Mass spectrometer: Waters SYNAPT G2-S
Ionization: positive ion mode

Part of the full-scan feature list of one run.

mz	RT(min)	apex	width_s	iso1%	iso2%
129.014	0.56	1.8e4	20	-	-
144.991	0.56	4.5e3	20	-	-
164.930	0.62	1.1e4	15	-	-
130.086	0.62	3.5e3	20	-	-
114.066	0.70	1.0e5	20	-	-
141.065	0.70	8.9e4	20	-	-
144.101	0.70	8.1e4	13	6	-
137.071	0.70	3.6e3	20	-	-
125.071	0.70	2.9e3	20	-	-
332.093	0.70	2.9e3	20	-	-
116.070	0.70	2.7e3	24	-	-
229.117	0.76	9.2e3	12	-	-
156.077	0.76	7.2e3	17	-	-
110.060	0.76	5.8e3	24	-	-
110.071	0.76	3.5e3	17	-	-
124.086	0.76	3.1e3	17	-	-
152.070	0.76	3.1e3	17	-	-
142.938	0.84	2.8e3	17	-	-
144.065	0.84	2.5e3	17	-	-
226.068	0.84	2.1e3	13	-	-
215.015	0.90	1.0e5	16	6	1
166.072	0.90	1.9e4	12	-	-
181.071	0.90	1.4e4	12	-	-
236.997	0.90	1.3e4	16	-	-
393.981	0.90	1.2e4	12	-	-
201.955	0.90	1.0e4	15	-	-
142.086	0.90	9.9e3	16	-	-
423.006	0.90	7.9e3	12	-	-
137.046	0.90	6.5e3	12	-	-
124.075	0.90	4.4e3	16	-	-
152.031	0.90	4.0e3	20	-	-
150.077	0.90	3.6e3	16	-	-
415.962	0.90	2.7e3	12	-	-
132.987	0.90	2.6e3	12	-	-
112.039	0.90	2.6e3	16	-	-
160.096	0.90	2.2e3	16	-	-
229.154	0.98	1.6e5	31	11	1
367.148	0.98	2.2e4	20	20	-
130.050	0.98	4.4e3	25	-	-
153.040	0.98	3.5e3	15	-	-
